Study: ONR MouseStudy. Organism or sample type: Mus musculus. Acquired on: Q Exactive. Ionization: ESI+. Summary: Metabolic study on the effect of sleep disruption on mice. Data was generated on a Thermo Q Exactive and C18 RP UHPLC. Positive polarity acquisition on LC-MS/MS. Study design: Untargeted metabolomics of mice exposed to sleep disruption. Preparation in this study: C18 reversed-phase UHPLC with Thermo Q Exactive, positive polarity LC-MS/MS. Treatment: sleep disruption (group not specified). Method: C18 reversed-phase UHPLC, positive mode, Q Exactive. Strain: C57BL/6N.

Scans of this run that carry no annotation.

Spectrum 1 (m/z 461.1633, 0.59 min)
461.164 100
140.068 14
85.029 3
214.920 2
124.023 2
326.082 2
104.860 2
80.069 2
141.824 2
207.957 2
60.941 2

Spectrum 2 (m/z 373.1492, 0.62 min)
373.148 100
151.039 94
193.083 21
203.053 20
152.042 8
163.076 4
211.095 3
140.068 3

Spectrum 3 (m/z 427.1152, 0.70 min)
427.121 100
225.074 54
140.068 14
397.110 6
265.069 5
223.058 2
85.029 2
97.028 2
226.077 2
127.039 2

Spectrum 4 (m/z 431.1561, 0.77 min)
431.154 100
251.089 29
140.068 9
203.053 7
269.100 5
252.093 5
251.113 2
114.859 1
68.892 1
107.050 1

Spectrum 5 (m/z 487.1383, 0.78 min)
140.068 100
487.134 54
192.039 15
301.125 7
317.084 4
320.397 4
417.708 4
344.874 4
205.047 4
391.272 4
224.023 3
215.952 3
179.925 3

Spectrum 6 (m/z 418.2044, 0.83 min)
140.068 100
235.058 17
207.063 13
74.097 5
141.072 5

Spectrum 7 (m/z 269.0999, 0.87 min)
107.049 100
269.099 33
197.042 28
108.052 8
251.089 8
137.060 5
86.060 5
167.070 5
209.081 5
79.054 4
177.055 4
137.021 4
97.028 4
95.049 3
85.029 3

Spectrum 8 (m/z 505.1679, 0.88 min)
505.168 100
175.037 14
343.115 4
140.068 4
185.042 3
309.092 1
66.076 1
81.981 1
403.165 1
246.719 1
302.761 1
58.919 1
50.028 1
61.038 1

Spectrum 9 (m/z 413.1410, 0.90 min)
413.142 100
140.068 30
209.079 5
273.214 2
95.010 2
358.143 2
164.016 2
64.930 2

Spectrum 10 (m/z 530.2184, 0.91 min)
167.070 100
137.060 81
140.068 29
303.122 6
168.074 5
171.101 4
315.124 4
312.967 3

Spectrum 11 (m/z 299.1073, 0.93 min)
170.057 100
299.110 82
171.061 13
136.061 7
253.070 5

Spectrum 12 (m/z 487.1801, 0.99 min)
487.180 100
140.068 32
205.048 9
85.029 8
398.946 6
137.059 5
287.071 5
250.082 4
83.029 4
65.950 3

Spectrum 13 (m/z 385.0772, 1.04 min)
339.075 100
357.085 45
140.068 39
219.018 36
237.025 32
340.079 21
97.028 8
195.033 8
237.047 7
98.975 7
157.049 6
358.088 6
158.997 6
279.053 5
112.991 5
385.076 4
213.043 4
116.986 4
117.963 3

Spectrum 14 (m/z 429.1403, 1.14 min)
137.060 100
429.136 83
140.068 38
203.070 26
161.060 24
221.081 20
251.089 18
147.044 17
162.067 9
149.060 8
153.054 7
97.029 7
138.064 7
347.104 7
179.070 6
297.111 6
286.115 6
132.952 5
196.122 5
72.887 4
60.058 4

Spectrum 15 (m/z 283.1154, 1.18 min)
283.115 100
89.060 8
95.085 8
265.070 8
84.960 7
153.054 7
99.044 6
93.070 6
219.065 6
265.102 6
220.097 6
127.039 5
107.049 5
57.070 4
65.081 4

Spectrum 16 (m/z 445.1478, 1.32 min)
445.145 100
212.038 31
140.069 22
355.116 10
274.212 8
234.026 8
420.262 8
220.850 7
166.988 7
288.768 7
219.872 7
331.003 7
249.917 7
279.812 7
64.991 6
52.076 5

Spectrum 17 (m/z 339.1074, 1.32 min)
339.105 100
121.028 12
140.068 9
171.066 7
209.125 6
97.028 6
56.966 6
309.092 6
81.070 6
170.852 5

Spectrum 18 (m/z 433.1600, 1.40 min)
205.047 100
140.068 85
266.075 25
181.048 17
167.070 14
402.713 14
91.928 14
339.670 13
148.034 11

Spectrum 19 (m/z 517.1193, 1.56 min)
471.119 100
339.075 62
140.068 33
219.017 30
357.084 24
163.075 14
472.121 14
151.039 9
131.049 9
358.091 8
237.027 8
457.368 7
437.155 7
115.039 7
245.077 6

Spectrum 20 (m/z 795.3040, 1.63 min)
355.137 100
463.157 20
356.140 17
205.047 9

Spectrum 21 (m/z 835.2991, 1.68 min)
463.157 100
395.131 36
205.047 34
464.160 22
266.076 9
396.135 8
161.060 4
206.051 3

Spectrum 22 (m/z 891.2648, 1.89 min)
457.131 100
295.079 52
458.134 14
181.050 11
263.053 8
296.080 4
279.083 3
457.068 3

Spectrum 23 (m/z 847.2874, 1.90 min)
457.132 100
295.078 56
413.142 52
458.135 17
414.144 9
279.084 7
263.051 7
296.082 5

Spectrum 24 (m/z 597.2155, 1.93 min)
205.047 100
597.217 21
85.028 20
323.110 18
181.049 16
206.051 12
279.084 10
145.049 9
115.039 5
69.034 4
492.158 4
97.028 4
127.039 4
337.127 4
165.054 4
73.029 3
565.190 3
324.111 3
137.060 3
223.061 3

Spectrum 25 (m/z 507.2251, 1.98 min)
279.120 100
205.047 58
280.123 14
251.089 8
206.050 6
137.059 4

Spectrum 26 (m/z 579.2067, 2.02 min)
393.115 100
209.079 45
140.068 33
394.118 23
307.114 15
202.059 4
85.028 4
131.049 3
231.062 3
210.081 3

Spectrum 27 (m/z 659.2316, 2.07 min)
205.047 100
165.055 38
659.228 35
281.101 16
175.037 14
206.051 10
249.075 6
137.059 5
385.126 5
267.084 5
151.039 4
307.115 4
161.059 4
309.129 4
179.071 4
221.081 4
140.068 4
131.050 3
193.049 3
166.058 3
253.107 3
193.086 3

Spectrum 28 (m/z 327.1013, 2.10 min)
327.105 100
295.077 89
137.060 35
309.135 27
140.068 24
175.075 11
296.082 11
277.085 10
161.060 10
151.039 9
85.029 9
147.044 8
203.071 8
131.049 8
249.091 7
133.028 6
267.102 6
124.040 4
74.097 4
294.089 4
149.060 4
95.049 4
97.029 4
179.069 3
177.054 3
299.128 3
95.086 3
165.054 3

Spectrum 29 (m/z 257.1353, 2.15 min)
257.136 100
125.060 19
177.091 19
205.086 18
223.097 16
193.086 14
74.097 14
165.091 13
123.044 12
133.065 12
175.112 12
97.028 12
241.107 10
137.059 10
221.082 10
93.070 10
91.054 10
193.122 10
159.081 10
175.075 10
239.090 10
183.065 9
95.049 9
203.107 9
131.086 9
81.070 8
195.102 8
221.118 8

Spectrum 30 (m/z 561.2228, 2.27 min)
387.133 100
231.054 92
249.064 30
388.137 19
213.043 16
232.057 7

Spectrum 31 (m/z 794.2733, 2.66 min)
181.049 100
165.055 24
151.039 12
182.053 9
167.070 7
205.048 6
175.037 6
193.050 4
223.061 3

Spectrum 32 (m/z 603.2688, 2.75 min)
245.069 100
415.164 95
263.080 47
227.059 21
416.167 20
246.073 9
264.083 4

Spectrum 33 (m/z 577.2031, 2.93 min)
577.204 100
137.060 70
202.060 25
167.070 24
161.060 12
229.074 12
215.068 10
163.076 9
183.065 7
121.028 7
151.075 7
165.055 7
179.071 7
193.086 7
181.050 6
181.086 6
121.065 4
140.068 4
133.064 4
191.070 4
147.044 4
203.068 3
151.039 3
247.087 3
153.055 3
297.111 3
367.115 3
127.075 3

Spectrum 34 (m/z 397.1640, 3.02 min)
137.060 100
397.167 77
273.112 67
121.065 33
354.146 28
243.102 26
213.091 21
151.076 18
161.060 15
351.123 15
379.152 14
274.116 13
225.092 11
165.054 11
307.096 10
149.060 9
215.107 9
187.076 9
107.049 9
255.101 9
198.067 8
308.103 8
335.126 8
175.076 8
138.063 8
355.150 7
363.181 7
299.163 7

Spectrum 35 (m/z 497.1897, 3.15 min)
137.060 100
177.055 52
302.075 30
433.164 27
311.090 23
149.060 17
184.073 13
121.065 13
283.096 10
151.039 9
315.085 9
401.139 9
277.085 9
161.060 9
140.068 8
434.169 8
271.096 7
299.090 7
303.080 6
312.094 6
178.058 6
329.102 6
167.070 6
138.063 5
201.052 5
285.110 5
297.111 4
151.075 4

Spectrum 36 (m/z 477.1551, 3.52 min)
151.039 100
165.055 64
121.065 41
477.154 26
205.049 16
166.058 12
297.074 9
152.042 8
304.077 7
435.145 6
85.028 6
177.054 6
305.079 5
122.068 4
93.070 3
306.074 3
227.127 3
296.073 3

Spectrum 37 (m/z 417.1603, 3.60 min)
167.070 100
257.081 77
181.049 56
191.070 38
131.049 18
173.060 18
258.084 14
153.018 14
168.074 10
233.081 9
107.049 8
163.075 7
387.144 6
235.097 6
182.053 5
192.074 5
145.065 5
205.086 4
103.054 4

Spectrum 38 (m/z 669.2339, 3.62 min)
140.068 100
121.028 79
165.055 53
531.201 40
133.028 30
351.123 17
349.107 17
137.060 16
532.204 16
381.134 14
366.146 13
131.049 11
121.065 10
321.111 10
167.070 9
74.097 8
367.150 7
319.094 7
335.127 7
166.058 6
350.111 6
320.103 6
122.031 6
306.091 6
367.213 6
191.070 6
307.095 5
352.129 5

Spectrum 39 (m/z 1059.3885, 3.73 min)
205.047 100
175.037 48
207.065 26
429.151 24
415.137 16
218.056 16
137.060 14
167.070 11
232.071 10
649.223 9
249.073 9
206.051 9
181.049 8
177.054 3
209.080 3

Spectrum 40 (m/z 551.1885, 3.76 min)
165.055 100
121.065 42
131.049 17
163.075 14
353.103 14
137.060 13
166.058 10
151.039 8
325.107 8
167.070 7
307.096 7
293.080 7
205.050 6
341.103 6
177.055 6
335.091 5
477.153 5
133.029 4
354.106 4
122.068 4
161.060 4
249.054 4
337.106 4
203.070 3
93.070 3
175.039 3
109.101 3
263.070 3

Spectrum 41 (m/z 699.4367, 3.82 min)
369.195 100
387.206 22
370.198 18
353.230 14
229.075 14
269.106 12
351.184 11
333.173 7
121.028 4
247.085 4
349.199 4
354.233 4
173.117 4
333.207 4
388.210 4

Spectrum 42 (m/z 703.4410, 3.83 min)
353.230 100
373.199 40
354.233 21
374.202 8
355.189 4

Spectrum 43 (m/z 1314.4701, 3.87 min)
165.055 100
121.065 28
151.039 15
205.047 7
166.058 6
193.050 6
207.065 5
225.076 4
477.155 3
175.039 3

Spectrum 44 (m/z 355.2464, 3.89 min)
355.245 100
301.215 16
107.085 11
109.101 10
319.226 10
95.085 10
81.070 9
105.070 9
93.070 9
273.184 9
273.221 9
197.078 9
173.132 8
121.101 8
99.080 7
133.101 7
125.096 7
167.107 7
321.169 7
119.086 6
291.195 6
123.081 6
319.190 6
145.101 6
135.117 5
147.117 5
149.096 5
303.158 5

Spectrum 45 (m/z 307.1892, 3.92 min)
307.188 100
289.179 38
201.164 38
243.174 35
177.127 22
93.070 21
71.086 20
99.080 19
95.086 18
145.101 17
105.070 17
123.080 16
271.169 16
81.070 15
229.159 15
151.075 15
163.112 14
247.169 14
121.065 14
97.065 13
107.086 13
173.096 12
261.185 12
119.086 12
107.049 12
209.117 12
61.029 11
109.101 11

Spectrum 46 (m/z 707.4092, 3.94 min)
375.215 100
376.218 20
355.189 16
374.202 14
357.203 14
373.198 13
356.192 9
337.177 9
338.181 5
355.245 3
297.183 3

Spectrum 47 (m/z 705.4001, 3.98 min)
373.199 100
374.202 46
355.188 40
375.212 21
337.177 15
355.245 13
356.192 12
353.173 8
375.156 6
331.190 4
354.175 4
376.214 4
338.180 3
313.178 3
357.200 3

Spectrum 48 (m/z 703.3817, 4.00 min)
373.199 100
374.202 20
355.188 13
353.173 9
371.182 7
372.186 7
353.230 7
355.245 4
354.177 3

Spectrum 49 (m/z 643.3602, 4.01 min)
313.179 100
185.096 52
331.190 26
314.182 21
203.106 12
267.174 10
186.099 6
332.193 5
211.112 4
197.096 4
159.080 3

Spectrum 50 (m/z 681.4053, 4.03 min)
351.214 100
353.230 36
352.218 24
349.199 11
354.233 7
350.203 5

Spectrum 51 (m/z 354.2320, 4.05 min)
354.233 100
95.086 11
81.070 8
107.086 7
93.070 6
321.111 6
109.101 5
67.055 5
133.101 5
291.194 5
119.086 5
273.184 5
125.096 4
121.101 4
99.080 4
123.080 4
191.070 4
105.070 4
179.107 4
145.101 4
319.190 4
149.096 3
135.081 3
147.117 3
153.091 3
167.106 3
131.085 3
159.118 3
